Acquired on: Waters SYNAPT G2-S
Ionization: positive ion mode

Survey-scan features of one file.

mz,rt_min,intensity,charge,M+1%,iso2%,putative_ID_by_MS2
149.132,4.53,4.6e3,-,-,-,
253.141,4.53,4.2e3,-,-,-,
391.131,4.53,3.6e3,-,-,-,
140.068,4.53,3.3e3,-,-,-,
451.152,4.53,2.6e3,-,-,-,
449.139,4.61,4.9e3,-,-,-,
269.134,4.61,2.9e3,-,-,-,
354.225,4.67,3.4e3,-,-,-,
271.205,4.67,2.5e3,-,-,-,
285.184,4.73,3.3e4,-,-,-,C19H25O2+
239.178,4.73,8.7e3,-,-,-,
286.199,4.73,6.9e3,-,-,-,
333.130,4.81,3.4e3,-,-,-,
121.065,4.94,4.4e3,-,-,-,
330.226,5.00,6.2e4,-,-,-,
165.090,5.00,3.4e3,-,-,-,
537.227,5.00,3.3e3,-,-,-,
267.119,5.08,2.2e4,1,16,-,
151.075,5.08,3.6e3,-,-,-,
209.116,5.08,3.2e3,-,-,-,
385.145,5.08,2.9e3,1,29,-,
148.075,5.08,2.7e3,-,-,-,
180.101,5.08,2.5e3,-,-,-,
195.911,5.19,4.9e3,1,14,-,
113.963,5.19,3.4e3,-,-,-,
137.987,5.27,4.1e3,-,-,-,
195.065,5.27,3.4e3,-,-,-,
190.933,5.27,2.4e3,-,-,-,
299.199,5.33,6.5e3,-,-,-,
271.204,5.33,4.5e3,-,-,-,
253.194,5.33,3.8e3,-,-,-,
286.200,5.41,1.1e6,1,14,-,
227.127,5.41,3.8e4,-,-,-,
249.109,5.41,6.8e3,-,-,-,
281.116,5.46,3.8e3,-,-,-,
463.155,5.54,1.0e5,1,20,-,
330.226,5.54,7.5e4,-,-,-,
151.075,5.54,3.9e4,-,-,-,
240.064,5.54,1.0e4,-,-,-,
229.122,5.54,4.4e3,-,-,-,
123.080,5.54,3.7e3,1,12,-,
299.126,5.60,2.5e3,-,-,-,
245.079,5.66,7.1e3,-,-,-,
401.176,5.66,2.3e3,-,-,-,
371.165,5.74,4.1e3,-,-,-,
286.200,5.79,4.5e4,1,15,-,
328.210,5.79,1.2e4,-,-,-,
452.189,5.79,5.2e3,-,-,-,
207.101,5.87,8.4e3,-,-,-,
249.111,5.87,5.3e3,-,-,-,
125.096,5.87,4.2e3,-,-,-,
288.126,5.87,3.9e3,-,-,-,
203.106,5.87,2.8e3,-,-,-,
486.229,5.87,2.7e3,-,-,-,
130.065,5.93,2.3e4,-,-,-,
469.201,6.01,3.9e4,-,-,-,
313.214,6.01,2.3e4,1,23,-,
295.204,6.01,2.1e4,-,-,-,
450.173,6.01,1.5e4,-,-,-,
341.119,6.01,1.3e4,-,-,-,
519.216,6.01,1.0e4,-,-,-,
235.168,6.01,4.8e3,-,-,-,
199.021,6.01,4.7e3,-,-,-,
137.059,6.01,4.6e3,-,-,-,
385.144,6.01,4.6e3,-,-,-,
180.101,6.01,4.5e3,-,-,-,
303.194,6.01,4.4e3,-,-,-,
467.185,6.01,4.2e3,-,-,-,
298.200,6.01,4.0e3,-,-,-,
257.189,6.01,3.9e3,-,-,-,
223.095,6.01,3.3e3,-,-,-,
239.178,6.01,2.5e3,-,-,-,
330.226,6.07,2.2e5,1,24,-,
477.170,6.07,6.2e4,-,-,-,
165.090,6.07,3.6e4,-,-,-,
151.075,6.07,1.2e4,-,-,-,
431.186,6.07,8.3e3,1,19,-,
374.252,6.07,8.0e3,1,17,-,
293.135,6.07,5.0e3,-,-,-,
247.132,6.07,4.6e3,-,-,-,
372.236,6.07,4.0e3,-,-,-,
229.142,6.07,3.3e3,-,-,-,
147.044,6.07,2.6e3,-,-,-,
455.186,6.13,7.8e3,1,22,-,
501.227,6.13,5.9e3,-,-,-,
308.184,6.13,4.9e3,1,23,-,
464.189,6.21,1.5e5,-,-,-,C23H30NO9+
565.257,6.21,6.9e4,1,27,-,C27H42NaO11+
273.109,6.21,1.4e4,-,-,-,
507.255,6.21,1.4e4,-,-,-,
486.170,6.21,8.8e3,-,-,-,
291.117,6.21,7.3e3,-,-,-,
131.085,6.21,6.2e3,-,-,-,
229.085,6.21,5.4e3,-,-,-,
581.230,6.21,4.6e3,-,-,-,
471.217,6.21,3.8e3,-,-,-,
115.054,6.21,2.8e3,-,-,-,
105.070,6.21,2.8e3,-,-,-,
203.069,6.21,2.6e3,-,-,-,
300.216,6.27,6.0e5,-,-,-,C16H30NO4+
457.202,6.27,5.6e4,-,-,-,
302.221,6.27,1.1e4,-,-,-,
223.169,6.27,7.3e3,-,-,-,
263.125,6.27,5.7e3,-,-,-,
237.147,6.27,5.6e3,-,-,-,
151.111,6.27,5.5e3,-,-,-,
533.231,6.27,4.5e3,-,-,-,
449.176,6.27,3.8e3,-,-,-,
205.158,6.27,3.5e3,-,-,-,
219.138,6.27,3.2e3,-,-,-,
161.096,6.27,3.1e3,-,-,-,
187.148,6.27,3.0e3,-,-,-,
301.179,6.27,2.6e3,-,-,-,
563.243,6.35,1.1e5,-,-,-,C27H40NaO11+
347.220,6.35,9.2e4,-,-,-,
329.210,6.35,5.4e4,-,-,-,
411.160,6.35,2.4e4,1,22,-,
332.182,6.35,1.2e4,-,-,-,
437.178,6.35,8.9e3,-,-,-,
235.131,6.35,6.7e3,-,-,-,
269.189,6.35,6.6e3,-,-,-,
133.101,6.35,5.4e3,-,-,-,
261.147,6.35,5.2e3,-,-,-,
299.199,6.35,5.0e3,-,-,-,
317.210,6.35,4.2e3,-,-,-,
281.136,6.35,3.3e3,-,-,-,
281.172,6.35,3.1e3,-,-,-,
195.138,6.35,3.0e3,-,-,-,
229.122,6.35,2.6e3,-,-,-,
109.101,6.35,2.4e3,-,-,-,
145.101,6.35,2.3e3,-,-,-,
310.200,6.41,2.7e6,1,17,-,
477.171,6.41,7.2e4,-,-,-,
251.127,6.41,6.0e4,-,-,-,
165.091,6.41,4.8e4,-,-,-,
505.238,6.41,2.1e4,-,-,-,
447.235,6.41,1.7e4,-,-,-,
271.205,6.41,1.6e4,-,-,-,
285.181,6.41,1.5e4,-,-,-,
149.096,6.41,1.5e4,-,-,-,
121.101,6.41,1.5e4,-,-,-,
358.257,6.41,1.3e4,-,-,-,
253.194,6.41,1.3e4,-,-,-,
490.262,6.41,1.1e4,1,29,-,
535.247,6.41,8.9e3,-,-,-,
430.292,6.41,8.1e3,-,-,-,
201.054,6.41,6.7e3,-,-,-,
301.140,6.41,6.3e3,-,-,-,
277.142,6.41,6.1e3,1,18,-,
365.119,6.41,6.0e3,-,-,-,
259.131,6.41,5.0e3,-,-,-,
279.158,6.41,4.2e3,-,-,-,
409.145,6.41,3.3e3,-,-,-,
413.285,6.41,3.0e3,-,-,-,
189.090,6.41,2.3e3,-,-,-,
333.241,6.49,5.8e3,-,-,-,
354.226,6.49,5.5e3,1,19,-,
336.216,6.55,1.5e5,-,-,-,
287.199,6.55,5.6e4,-,-,-,C19H27O2+
549.264,6.55,2.4e4,1,25,-,
413.176,6.55,1.1e4,-,-,-,
476.189,6.55,6.4e3,-,-,-,
481.201,6.55,3.4e3,-,-,-,
413.264,6.55,3.2e3,-,-,-,
231.137,6.55,2.9e3,-,-,-,
141.069,6.55,2.6e3,-,-,-,
435.197,6.55,2.5e3,-,-,-,
297.181,6.55,2.4e3,-,-,-,
356.241,6.61,1.5e5,1,18,-,
429.113,6.61,1.5e5,1,19,-,
185.096,6.61,5.4e4,-,-,-,
231.101,6.61,2.1e4,-,-,-,
529.259,6.61,1.2e4,-,-,-,
331.227,6.61,1.1e4,-,-,-,
439.191,6.61,7.4e3,-,-,-,
152.062,6.61,3.3e3,-,-,-,
507.250,6.61,3.1e3,-,-,-,
177.090,6.61,2.8e3,-,-,-,
153.069,6.61,2.8e3,-,-,-,
172.976,6.61,2.5e3,-,-,-,
316.157,6.61,2.4e3,-,-,-,
312.216,6.69,2.5e5,1,17,-,
448.303,6.69,1.2e4,-,-,-,
253.142,6.69,8.6e3,-,-,-,
199.021,6.69,4.5e3,-,-,-,
191.106,6.69,2.9e3,-,-,-,
117.071,6.69,2.3e3,-,-,-,
204.086,6.75,1.5e4,-,-,-,
367.134,6.75,1.4e4,-,-,-,
138.055,6.75,1.2e4,-,-,-,
344.241,6.75,1.1e4,-,-,-,
437.211,6.75,6.0e3,-,-,-,
295.150,6.75,3.3e3,-,-,-,
314.231,6.83,6.7e5,1,16,-,
355.262,6.83,4.0e5,1,23,-,
373.272,6.83,7.5e4,-,-,-,
255.158,6.83,2.7e4,-,-,-,
337.251,6.83,2.1e4,-,-,-,
213.145,6.83,1.0e4,-,-,-,
451.191,6.83,9.1e3,-,-,-,
149.096,6.83,7.8e3,-,-,-,
589.295,6.83,6.6e3,1,37,-,
121.101,6.83,6.5e3,-,-,-,
213.163,6.83,4.0e3,-,-,-,
241.194,6.83,3.8e3,-,-,-,
453.206,6.83,3.6e3,-,-,-,
153.127,6.83,3.4e3,-,-,-,
118.065,6.83,3.2e3,-,-,-,
159.116,6.83,3.1e3,-,-,-,
247.168,6.83,2.9e3,-,-,-,
353.191,6.83,2.6e3,-,-,-,
261.183,6.83,2.3e3,-,-,-,
358.257,6.89,1.9e4,1,34,-,
165.091,6.89,1.3e4,-,-,-,
391.134,6.89,1.2e4,-,-,-,
326.231,6.89,1.2e4,1,22,-,
412.282,6.89,1.1e4,-,-,-,
591.309,6.89,9.9e3,-,-,-,
301.178,6.89,5.0e3,-,-,-,
147.117,6.89,2.7e3,-,-,-,
535.284,6.97,2.8e4,-,-,-,
257.225,6.97,2.0e4,-,-,-,
161.132,6.97,1.2e4,-,-,-,
382.257,6.97,9.6e3,-,-,-,
275.125,6.97,4.3e3,-,-,-,
283.241,6.97,4.0e3,-,-,-,
119.086,6.97,3.4e3,-,-,-,
135.117,6.97,2.8e3,-,-,-,
133.101,6.97,2.7e3,-,-,-,
209.117,7.03,1.3e5,-,-,-,
415.191,7.03,2.2e4,-,-,-,
261.109,7.03,1.7e4,-,-,-,
369.150,7.03,6.2e3,-,-,-,
441.206,7.03,6.1e3,1,19,-,
485.231,7.03,4.9e3,-,-,-,
533.231,7.03,4.8e3,-,-,-,
393.149,7.03,3.9e3,-,-,-,
303.194,7.03,3.4e3,-,-,-,
651.364,7.03,2.5e3,-,-,-,
328.247,7.09,3.6e5,1,17,-,
489.243,7.09,7.1e4,-,-,-,
255.210,7.09,5.3e4,-,-,-,C19H27+
341.246,7.09,2.6e4,-,-,-,
273.220,7.09,1.3e4,-,-,-,
340.246,7.09,9.4e3,-,-,-,
215.179,7.09,3.8e3,-,-,-,
173.132,7.09,2.8e3,-,-,-,
449.250,7.09,2.7e3,-,-,-,
199.147,7.09,2.6e3,-,-,-,
479.221,7.09,2.6e3,-,-,-,
291.156,7.09,2.5e3,-,-,-,
533.269,7.17,1.3e4,-,-,-,
395.166,7.17,2.4e3,-,-,-,
414.299,7.23,4.3e4,-,-,-,
339.267,7.23,2.7e3,-,-,-,
342.262,7.37,2.0e4,1,20,-,
443.222,7.37,9.0e3,-,-,-,
591.309,7.37,5.0e3,-,-,-,
383.166,7.37,2.6e3,-,-,-,
355.262,7.45,2.6e4,1,28,-,
288.289,7.50,5.3e4,-,-,-,
416.314,7.50,3.4e4,-,-,-,
214.252,7.56,1.6e4,-,-,-,
368.277,7.56,1.4e4,-,-,-,
245.078,7.64,3.0e3,-,-,-,
268.263,7.70,3.1e3,-,-,-,
350.253,7.83,2.6e3,1,27,-,
242.284,7.91,1.6e4,1,17,-,
258.278,8.03,1.1e4,-,-,-,
307.186,8.16,2.9e3,-,-,-,
359.239,8.24,4.9e4,1,21,-,
375.212,8.24,3.9e3,-,-,-,
115.964,8.24,3.5e3,-,-,-,
332.330,8.30,8.5e3,1,25,-,
395.238,8.30,3.0e3,-,-,-,
402.356,8.43,4.9e3,-,-,-,
372.345,8.49,5.5e3,-,-,-,
100.957,8.49,5.1e3,-,-,-,
235.169,8.57,7.8e3,-,-,-,
289.152,8.57,3.5e3,-,-,-,
318.239,8.57,2.4e3,1,12,-,
139.988,8.63,8.1e3,1,10,41,
365.134,8.70,3.2e4,1,22,-,
360.361,8.70,1.4e4,1,26,-,
381.108,8.70,4.0e3,-,-,-,
395.238,8.76,3.6e3,-,-,-,
313.233,8.76,3.3e3,-,-,-,
335.124,8.84,8.4e3,1,20,-,
351.098,8.84,4.3e3,1,21,-,
124.964,8.84,2.7e3,-,-,-,
301.140,8.90,6.0e4,-,-,-,
149.023,8.90,2.8e3,-,-,-,
228.231,9.09,4.4e3,-,-,-,
283.224,9.09,4.1e3,-,-,-,
311.218,9.09,2.4e3,-,-,-,
375.249,9.17,1.9e4,1,23,-,
419.274,9.17,1.5e4,-,-,-,
331.223,9.17,1.2e4,-,-,-,
463.300,9.17,1.0e4,-,-,-,
507.325,9.17,5.3e3,-,-,-,
363.248,9.23,4.6e3,-,-,-,
350.265,9.23,3.9e3,-,-,-,
242.247,9.37,2.3e3,-,-,-,
341.265,9.43,9.3e4,1,18,-,
385.291,9.43,7.8e4,-,-,-,
429.316,9.43,6.4e4,-,-,-,
297.239,9.43,5.9e4,1,16,-,
473.342,9.43,1.6e4,-,-,-,
357.239,9.43,8.0e3,-,-,-,
491.295,9.43,3.9e3,-,-,-,
313.213,9.43,3.1e3,-,-,-,
535.321,9.43,2.8e3,-,-,-,
311.125,9.51,6.6e3,1,14,-,
327.098,9.51,4.1e3,-,-,-,
311.254,9.57,6.4e4,1,18,-,
327.228,9.57,5.1e3,-,-,-,
355.280,9.65,2.8e4,1,20,-,
256.263,9.65,2.7e4,-,-,-,
337.233,9.65,2.4e4,-,-,-,
427.242,9.65,2.7e3,-,-,-,
399.306,9.70,1.8e4,-,-,-,
443.332,9.70,1.2e4,-,-,-,
170.096,9.70,8.5e3,-,-,-,C12H12N+
282.278,9.70,7.1e3,-,-,-,
371.253,9.70,4.4e3,-,-,-,
184.888,9.70,2.5e3,-,-,-,
429.258,9.70,2.4e3,-,-,-,
171.149,9.70,2.4e3,-,-,-,
413.285,9.70,2.3e3,-,-,-,
282.221,9.78,2.1e4,1,21,-,
325.270,9.90,2.2e4,1,18,-,
413.322,9.98,2.9e4,-,-,-,
369.296,9.98,2.7e4,-,-,-,
457.347,9.98,2.4e4,-,-,-,
173.078,10.04,3.7e3,-,-,-,
317.119,10.04,2.9e3,-,-,-,
215.125,10.17,2.9e3,-,-,-,
273.093,10.17,2.6e3,-,-,-,
229.140,10.25,4.1e3,-,-,-,
217.104,10.25,3.9e3,-,-,-,
338.283,10.45,8.6e3,1,27,-,
393.296,10.58,1.5e4,-,-,-,
429.238,10.58,3.5e3,1,25,-,
610.181,10.72,1.1e4,-,-,-,
611.180,10.72,7.4e3,1,61,-,
610.179,10.78,1.1e4,-,-,-,
612.178,10.78,4.8e3,-,-,-,
631.109,10.78,4.5e3,1,61,-,
457.269,10.97,3.0e3,1,34,-,
441.295,10.97,2.7e3,1,28,-,
701.405,11.24,6.6e3,-,-,-,
685.430,11.24,3.9e3,-,-,-,
663.451,11.24,2.7e3,-,-,-,
557.091,12.69,1.9e4,1,53,42,
536.162,12.69,1.5e4,1,46,-,
279.092,12.83,2.6e3,1,24,-,
124.087,13.16,2.2e4,1,7,-,
247.166,13.16,3.5e3,-,-,-,
103.955,13.24,1.0e4,-,-,-,
102.127,13.24,7.4e3,-,-,-,
144.982,13.24,5.9e3,-,-,-,
105.954,13.24,4.9e3,-,-,-,
165.113,13.24,3.2e3,-,-,-,
146.980,13.24,2.6e3,-,-,-,
258.898,13.30,1.2e4,-,-,-,
684.198,13.30,9.7e3,-,-,-,
685.198,13.30,7.3e3,-,-,-,
686.197,13.30,5.9e3,-,-,-,
274.872,13.30,4.8e3,-,-,-,
128.143,13.30,4.2e3,-,-,-,
410.845,13.30,3.8e3,-,-,-,
148.086,13.30,2.4e3,-,-,-,
118.086,13.38,1.7e4,-,-,-,
230.139,13.38,1.1e4,-,-,-,
158.963,13.38,7.9e3,-,-,-,
194.117,13.38,4.5e3,-,-,-,
125.082,13.38,4.4e3,-,-,-,
189.113,13.38,2.5e3,-,-,-,
184.884,13.52,5.7e3,-,-,-,
122.964,13.52,2.4e3,-,-,-,
156.890,13.52,2.3e3,-,-,-,
131.930,13.57,2.6e3,-,-,-,
113.963,13.71,2.4e4,1,4,-,
141.958,13.71,7.6e3,-,-,-,
137.987,13.77,2.4e4,1,7,-,
126.971,13.77,5.9e3,1,9,-,
190.932,13.84,8.8e3,-,-,-,
236.938,13.84,5.1e3,-,-,-,
142.966,13.84,4.4e3,-,-,-,
117.935,13.84,4.3e3,1,4,-,
262.856,13.84,4.0e3,-,-,-,
208.943,13.84,3.6e3,-,-,-,
114.971,13.84,3.3e3,-,-,-,
131.950,13.84,2.9e3,-,-,-,
172.976,13.84,2.6e3,1,16,-,
218.927,13.90,4.7e3,-,-,-,
130.966,13.90,4.0e3,1,9,-,
191.940,13.90,2.6e3,-,-,-,
112.956,13.98,4.9e3,-,-,-,
